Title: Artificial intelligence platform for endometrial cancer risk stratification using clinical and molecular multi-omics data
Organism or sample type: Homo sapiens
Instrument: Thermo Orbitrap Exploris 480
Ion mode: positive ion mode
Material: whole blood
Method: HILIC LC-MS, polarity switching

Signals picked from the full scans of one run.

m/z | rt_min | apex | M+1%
114.086 | 3.04 | 8.1e5 | -
710.070 | 3.06 | 5.8e5 | -
114.077 | 3.07 | 6.0e5 | -
454.389 | 3.08 | 1.0e6 | 40
980.078 | 3.08 | 5.6e5 | -
406.151 | 3.09 | 8.2e5 | -
448.342 | 3.10 | 1.4e6 | 26
508.376 | 3.11 | 1.0e6 | -
450.357 | 3.11 | 7.4e5 | 24
452.374 | 3.11 | 7.2e5 | 24
428.375 | 3.13 | 2.4e6 | 27
128.143 | 3.13 | 7.9e5 | -
677.450 | 3.13 | 5.5e5 | 54
141.139 | 3.15 | 9.2e5 | -
234.134 | 3.15 | 6.4e5 | -
559.472 | 3.16 | 5.4e5 | -
127.073 | 3.17 | 8.1e5 | -
137.042 | 3.18 | 1.8e6 | -
311.269 | 3.18 | 1.1e6 | -
572.335 | 3.18 | 5.0e5 | 35
475.378 | 3.20 | 5.6e5 | -
398.326 | 3.21 | 3.5e6 | 31
112.051 | 3.21 | 1.6e6 | -
226.082 | 3.21 | 1.3e6 | 10
422.326 | 3.21 | 1.2e6 | -
539.430 | 3.21 | 5.1e5 | -
476.373 | 3.21 | 4.7e5 | -
114.062 | 3.23 | 6.5e5 | -
472.342 | 3.23 | 5.2e5 | -
379.284 | 3.24 | 6.1e5 | 26
454.389 | 3.25 | 1.9e6 | 31
240.232 | 3.25 | 5.4e5 | -
396.311 | 3.26 | 1.7e6 | -
114.063 | 3.26 | 1.4e6 | -
428.375 | 3.27 | 4.2e6 | 33
448.341 | 3.27 | 2.3e6 | 32
450.357 | 3.27 | 1.7e6 | 34
452.373 | 3.27 | 1.4e6 | 35
391.357 | 3.27 | 5.2e5 | -
504.413 | 3.27 | 4.6e5 | -
523.436 | 3.28 | 7.4e5 | -
482.351 | 3.28 | 6.5e5 | -
372.311 | 3.29 | 2.5e6 | -
371.298 | 3.29 | 1.7e6 | -
311.269 | 3.29 | 1.4e6 | -
729.590 | 3.30 | 9.4e5 | 48
386.327 | 3.32 | 6.1e5 | -
826.595 | 3.32 | 5.0e5 | -
116.107 | 3.33 | 2.8e6 | -
980.744 | 3.33 | 5.5e5 | -
414.358 | 3.33 | 5.0e5 | -
95.086 | 3.33 | 4.5e5 | -
701.558 | 3.35 | 5.9e6 | 47
703.573 | 3.35 | 2.7e6 | 38
641.731 | 3.35 | 5.5e5 | -
422.326 | 3.36 | 2.7e6 | 34
811.669 | 3.36 | 9.2e5 | 43
552.402 | 3.36 | 8.1e5 | 53
271.242 | 3.36 | 7.8e5 | -
496.302 | 3.36 | 5.5e5 | -
449.362 | 3.36 | 4.9e5 | -
675.543 | 3.37 | 9.6e5 | -
509.380 | 3.37 | 8.4e5 | -
395.298 | 3.37 | 7.4e5 | -
121.040 | 3.37 | 7.3e5 | -
710.071 | 3.37 | 6.4e5 | -
126.066 | 3.37 | 6.1e5 | -
445.331 | 3.37 | 5.8e5 | -
396.311 | 3.38 | 3.4e6 | 29
207.092 | 3.38 | 2.4e6 | 18
713.067 | 3.38 | 1.8e6 | -
338.050 | 3.38 | 1.1e6 | -
555.055 | 3.38 | 7.6e5 | -
820.403 | 3.38 | 6.6e5 | -
317.189 | 3.39 | 9.6e5 | -
819.740 | 3.39 | 8.6e5 | -
336.053 | 3.39 | 5.8e5 | -
394.295 | 3.40 | 2.3e6 | -
615.245 | 3.40 | 8.5e5 | -
757.623 | 3.40 | 6.0e5 | -
271.093 | 3.40 | 4.5e5 | -
358.295 | 3.42 | 3.6e6 | -
524.318 | 3.42 | 2.0e6 | -
727.575 | 3.42 | 1.3e6 | -
526.330 | 3.42 | 1.2e6 | -
245.132 | 3.42 | 1.2e6 | -
537.413 | 3.42 | 7.8e5 | -
221.154 | 3.42 | 7.1e5 | -
223.169 | 3.42 | 5.1e5 | -
372.311 | 3.43 | 6.0e6 | 21
729.589 | 3.43 | 2.8e6 | -
819.073 | 3.43 | 1.3e6 | -
120.081 | 3.43 | 1.1e6 | -
109.076 | 3.43 | 9.2e5 | -
536.370 | 3.43 | 7.1e5 | 50
403.357 | 3.43 | 5.6e5 | -
98.984 | 3.43 | 4.8e5 | -
74.096 | 3.44 | 3.2e6 | -
522.303 | 3.44 | 1.5e6 | -
447.347 | 3.44 | 1.4e6 | -
715.064 | 3.44 | 1.4e6 | -
876.069 | 3.44 | 1.4e6 | -
141.066 | 3.44 | 1.3e6 | -
873.075 | 3.44 | 9.2e5 | -
524.304 | 3.44 | 8.8e5 | -
86.060 | 3.44 | 6.4e5 | -
226.180 | 3.44 | 6.2e5 | -
342.044 | 3.44 | 6.2e5 | -
910.739 | 3.44 | 5.6e5 | -
487.279 | 3.44 | 5.4e5 | -
209.117 | 3.45 | 2.5e6 | -
712.068 | 3.45 | 1.7e6 | -
536.406 | 3.45 | 1.2e6 | -
277.216 | 3.45 | 1.1e6 | -
170.060 | 3.45 | 1.0e6 | -
359.298 | 3.45 | 9.8e5 | -
562.423 | 3.45 | 8.8e5 | -
251.128 | 3.45 | 5.8e5 | -
177.044 | 3.46 | 1.5e6 | -
874.072 | 3.46 | 1.4e6 | -
730.593 | 3.46 | 1.3e6 | -
179.041 | 3.46 | 1.0e6 | -
872.076 | 3.46 | 1.0e6 | -
288.253 | 3.46 | 8.8e5 | -
822.402 | 3.46 | 6.8e5 | -
100.076 | 3.46 | 5.8e5 | -
127.050 | 3.47 | 2.7e6 | -
233.092 | 3.47 | 1.5e6 | -
159.076 | 3.48 | 3.2e6 | -
126.022 | 3.48 | 3.2e6 | -
187.086 | 3.48 | 1.9e6 | -
154.017 | 3.48 | 1.6e6 | -
782.568 | 3.49 | 5.9e6 | 50
520.391 | 3.49 | 5.9e6 | -
673.528 | 3.49 | 3.9e6 | -
552.401 | 3.49 | 3.8e6 | -
496.413 | 3.49 | 3.4e6 | -
806.568 | 3.49 | 3.4e6 | -
520.380 | 3.49 | 3.4e6 | -
503.332 | 3.49 | 3.2e6 | -
330.264 | 3.49 | 2.1e6 | -
366.264 | 3.50 | 3.5e6 | -
573.374 | 3.50 | 1.9e6 | -
356.279 | 3.51 | 3.2e6 | -
124.086 | 3.53 | 3.0e6 | -
1087.671 | 3.53 | 2.3e6 | -
494.360 | 3.53 | 2.1e6 | -
760.583 | 3.53 | 1.9e6 | -
582.296 | 3.54 | 2.0e6 | -
536.371 | 3.54 | 1.8e6 | -
478.310 | 3.54 | 1.8e6 | -
1003.707 | 3.56 | 4.3e6 | -
340.248 | 3.57 | 4.3e6 | -
1037.654 | 3.58 | 5.2e6 | 50
1005.687 | 3.58 | 4.5e6 | -
221.100 | 3.58 | 3.4e6 | -
466.329 | 3.58 | 2.9e6 | -
528.308 | 3.58 | 1.9e6 | -
520.288 | 3.59 | 5.8e6 | -
112.853 | 3.59 | 4.6e6 | -
552.401 | 3.59 | 3.6e6 | -
990.660 | 3.59 | 3.1e6 | -
124.085 | 3.59 | 2.9e6 | -
992.608 | 3.59 | 2.3e6 | -
592.469 | 3.59 | 2.0e6 | -
130.086 | 3.59 | 1.6e6 | -
496.401 | 3.60 | 5.8e6 | -
110.298 | 3.60 | 4.2e6 | -
125.000 | 3.60 | 4.1e6 | -
1014.658 | 3.61 | 3.0e6 | -
113.301 | 3.62 | 3.7e6 | -
566.321 | 3.64 | 5.1e6 | -
1089.688 | 3.64 | 4.7e6 | -
538.386 | 3.64 | 4.1e6 | -
1091.702 | 3.64 | 3.9e6 | -
203.090 | 3.64 | 3.3e6 | -
526.329 | 3.64 | 2.5e6 | -
536.370 | 3.64 | 2.5e6 | -
247.144 | 3.65 | 2.6e6 | -
131.094 | 3.65 | 1.9e6 | -
188.071 | 3.66 | 4.4e6 | -
367.140 | 3.66 | 3.4e6 | -
112.853 | 3.69 | 4.5e6 | -
124.086 | 3.69 | 4.4e6 | -
124.337 | 3.69 | 1.9e6 | -
508.339 | 3.70 | 6.0e6 | -
313.274 | 3.70 | 4.7e6 | -
258.110 | 3.70 | 4.5e6 | -
112.965 | 3.70 | 2.8e6 | -
110.298 | 3.72 | 5.6e6 | -
977.654 | 3.72 | 4.2e6 | -
1003.709 | 3.73 | 3.9e6 | 50
361.274 | 3.73 | 1.6e6 | -
977.696 | 3.75 | 4.2e6 | 75
312.217 | 3.76 | 5.9e6 | -
504.307 | 3.76 | 4.2e6 | -
414.320 | 3.76 | 1.4e6 | -
507.364 | 3.76 | 1.2e6 | -
480.343 | 3.77 | 3.6e6 | 33
460.282 | 3.77 | 3.0e6 | -
516.305 | 3.77 | 3.0e6 | -
492.309 | 3.77 | 2.2e6 | -
339.289 | 3.77 | 2.1e6 | -
532.279 | 3.77 | 1.6e6 | -
306.279 | 3.77 | 1.1e6 | -
115.087 | 3.77 | 8.1e5 | -
758.569 | 3.78 | 5.7e6 | -
412.305 | 3.78 | 4.3e6 | 26
505.346 | 3.78 | 1.8e6 | -
450.298 | 3.78 | 1.6e6 | -
566.322 | 3.78 | 1.2e6 | -
786.599 | 3.78 | 1.2e6 | -
240.033 | 3.78 | 7.8e5 | -
445.269 | 3.78 | 6.9e5 | -
300.217 | 3.79 | 4.8e6 | 20
506.264 | 3.79 | 4.3e6 | 25
559.299 | 3.79 | 1.7e6 | -
457.232 | 3.79 | 1.3e6 | -
436.282 | 3.79 | 1.2e6 | -
466.329 | 3.79 | 8.9e5 | -
431.217 | 3.79 | 8.7e5 | -
538.230 | 3.79 | 8.7e5 | -
487.279 | 3.79 | 6.7e5 | -
527.379 | 3.79 | 5.8e5 | -
358.259 | 3.80 | 5.5e6 | -
388.306 | 3.80 | 5.2e6 | 21
782.569 | 3.80 | 3.7e6 | -
562.326 | 3.80 | 2.9e6 | 38
516.248 | 3.80 | 2.7e6 | 24
547.357 | 3.80 | 2.3e6 | -
806.569 | 3.80 | 2.2e6 | -
560.311 | 3.80 | 1.9e6 | 41
85.028 | 3.80 | 1.4e6 | -
410.290 | 3.80 | 1.1e6 | -
548.368 | 3.80 | 1.0e6 | -
522.257 | 3.80 | 8.7e5 | -
452.277 | 3.80 | 8.5e5 | -
599.249 | 3.80 | 8.2e5 | -
367.140 | 3.80 | 7.1e5 | -
503.333 | 3.80 | 5.1e5 | -
476.226 | 3.80 | 4.8e5 | -
476.276 | 3.81 | 3.5e6 | 22
454.327 | 3.81 | 2.2e6 | -
229.143 | 3.81 | 9.9e5 | -
560.335 | 3.81 | 6.2e5 | 52
102.128 | 3.81 | 5.9e5 | -
521.420 | 3.81 | 5.5e5 | -
433.232 | 3.81 | 5.4e5 | -
584.334 | 3.81 | 4.8e5 | -
485.264 | 3.81 | 4.6e5 | -
202.086 | 3.82 | 2.8e6 | -
483.248 | 3.82 | 1.0e6 | -
498.257 | 3.82 | 5.8e5 | -
492.248 | 3.82 | 5.6e5 | -
257.150 | 3.82 | 5.3e5 | -
166.086 | 3.82 | 4.8e5 | -
384.274 | 3.83 | 3.3e6 | 25
339.268 | 3.83 | 3.0e6 | 26
583.255 | 3.83 | 2.6e6 | 42
759.572 | 3.83 | 2.6e6 | 53
359.262 | 3.83 | 1.2e6 | -
780.551 | 3.83 | 1.2e6 | -
159.076 | 3.83 | 1.1e6 | -
808.583 | 3.83 | 1.1e6 | -
251.128 | 3.83 | 8.3e5 | -
967.636 | 3.83 | 6.9e5 | 61
440.314 | 3.83 | 5.4e5 | -
314.175 | 3.83 | 4.6e5 | -
472.303 | 3.85 | 5.0e6 | 28
488.277 | 3.85 | 3.3e6 | 30
784.583 | 3.85 | 1.9e6 | 55
783.573 | 3.85 | 1.8e6 | -
450.321 | 3.85 | 1.6e6 | 27
807.572 | 3.85 | 1.2e6 | -
363.154 | 3.85 | 7.3e5 | -
87.092 | 3.85 | 5.7e5 | -
304.300 | 3.85 | 5.5e5 | -
377.146 | 3.85 | 4.8e5 | -
732.548 | 3.85 | 4.7e5 | -
174.103 | 3.86 | 1.8e6 | -
494.287 | 3.86 | 1.4e6 | 32
321.257 | 3.86 | 9.4e5 | -
116.107 | 3.86 | 6.4e5 | -
495.379 | 3.87 | 1.3e6 | -
510.259 | 3.87 | 1.1e6 | -
130.065 | 3.87 | 7.5e5 | -
111.055 | 3.87 | 6.8e5 | -
279.232 | 3.87 | 5.6e5 | -
781.555 | 3.87 | 5.2e5 | -
166.072 | 3.87 | 4.8e5 | -
356.243 | 3.88 | 1.6e6 | 21
510.319 | 3.88 | 1.5e6 | 26
528.329 | 3.88 | 1.4e6 | 36
578.322 | 3.88 | 1.2e6 | 24
332.117 | 3.88 | 8.3e5 | -
382.259 | 3.88 | 6.6e5 | -
804.551 | 3.88 | 5.9e5 | -
562.349 | 3.89 | 1.8e6 | 32
621.232 | 3.89 | 7.7e5 | 33
280.191 | 3.89 | 4.8e5 | -
286.140 | 3.89 | 4.8e5 | -
307.044 | 3.90 | 5.0e6 | -
490.207 | 3.90 | 1.0e6 | -
360.274 | 3.92 | 5.2e6 | 20
291.070 | 3.92 | 3.4e6 | 10
208.170 | 3.92 | 1.5e6 | -
175.071 | 3.92 | 1.4e6 | -
212.139 | 3.92 | 6.1e5 | -
246.124 | 3.93 | 5.9e6 | 13
538.350 | 3.93 | 1.8e6 | 29
308.048 | 3.93 | 6.6e5 | -
309.042 | 3.93 | 5.7e5 | -
526.350 | 3.93 | 5.3e5 | -
240.102 | 3.97 | 5.3e6 | 20
100.112 | 3.97 | 4.9e6 | 7
362.151 | 3.97 | 3.2e6 | -
274.202 | 3.97 | 2.5e6 | 16
227.128 | 3.97 | 1.4e6 | 15
85.029 | 3.97 | 1.4e6 | -
536.336 | 3.97 | 1.3e6 | -
775.484 | 3.97 | 5.4e5 | 78
550.290 | 3.98 | 4.6e6 | 26
453.143 | 3.98 | 2.0e6 | 27
475.243 | 3.98 | 9.3e5 | 38
245.150 | 3.98 | 8.2e5 | -
243.134 | 3.98 | 7.7e5 | -
207.092 | 3.98 | 5.5e5 | -
299.139 | 3.99 | 4.5e6 | 19
267.132 | 3.99 | 1.3e6 | -
159.028 | 3.99 | 9.6e5 | -
163.050 | 3.99 | 5.9e5 | -
128.071 | 4.00 | 1.2e6 | -
615.245 | 4.00 | 7.6e5 | 38
170.118 | 4.00 | 4.8e5 | -
797.494 | 4.00 | 4.8e5 | 87
263.110 | 4.01 | 9.9e5 | -
84.044 | 4.02 | 1.9e6 | -
118.123 | 4.02 | 1.0e6 | -
206.118 | 4.02 | 6.7e5 | -
158.154 | 4.02 | 6.1e5 | -
83.061 | 4.03 | 6.8e5 | -
129.066 | 4.04 | 1.1e6 | -
186.112 | 4.04 | 8.7e5 | -
301.118 | 4.04 | 8.6e5 | 17
180.102 | 4.04 | 7.6e5 | -
302.102 | 4.04 | 7.6e5 | 22
302.196 | 4.04 | 7.5e5 | -
136.076 | 4.04 | 6.9e5 | -
91.054 | 4.04 | 5.6e5 | -
430.270 | 4.04 | 5.6e5 | -
130.050 | 4.06 | 5.4e6 | 7
74.097 | 4.06 | 3.0e6 | 6
248.092 | 4.06 | 1.5e6 | 15
247.108 | 4.06 | 8.7e5 | -
288.254 | 4.06 | 8.6e5 | -
84.081 | 4.06 | 5.7e5 | -
285.135 | 4.07 | 2.5e6 | 20
468.362 | 4.07 | 9.9e5 | 34
309.082 | 4.07 | 6.3e5 | -
235.108 | 4.07 | 5.0e5 | -
212.139 | 4.08 | 2.4e6 | 16
284.186 | 4.08 | 2.0e6 | 15
203.049 | 4.08 | 9.3e5 | -
355.263 | 4.08 | 4.9e5 | -
330.227 | 4.09 | 1.7e6 | -
158.129 | 4.09 | 1.0e6 | -
114.128 | 4.09 | 7.4e5 | -
402.285 | 4.09 | 7.1e5 | 24
129.102 | 4.09 | 6.9e5 | -
513.358 | 4.09 | 6.0e5 | -
288.160 | 4.10 | 1.6e6 | 17
210.124 | 4.10 | 7.5e5 | -
510.336 | 4.10 | 7.1e5 | 41
480.213 | 4.10 | 6.7e5 | -
203.082 | 4.12 | 1.2e6 | 14
100.022 | 4.13 | 2.2e6 | -
464.192 | 4.13 | 1.8e6 | 30
272.186 | 4.13 | 1.4e6 | -
334.133 | 4.13 | 5.1e5 | -
328.212 | 4.14 | 1.4e6 | 20
484.321 | 4.16 | 2.0e6 | 28
160.133 | 4.16 | 1.1e6 | -
440.330 | 4.16 | 9.1e5 | 21
320.117 | 4.16 | 4.7e5 | 21
99.092 | 4.17 | 1.8e6 | -
348.135 | 4.17 | 5.6e5 | -
343.223 | 4.17 | 5.6e5 | 26
464.218 | 4.18 | 4.7e5 | -
185.165 | 4.19 | 1.8e6 | 13
581.240 | 4.19 | 8.2e5 | -
120.102 | 4.19 | 7.8e5 | -
258.170 | 4.20 | 1.6e6 | -
302.103 | 4.20 | 7.5e5 | -
664.346 | 4.20 | 5.8e5 | 38
301.118 | 4.21 | 1.2e6 | 18
266.114 | 4.21 | 9.9e5 | -
100.112 | 4.22 | 2.2e6 | 7
198.124 | 4.22 | 1.6e6 | 9
87.092 | 4.22 | 1.2e6 | -
144.066 | 4.22 | 7.6e5 | -
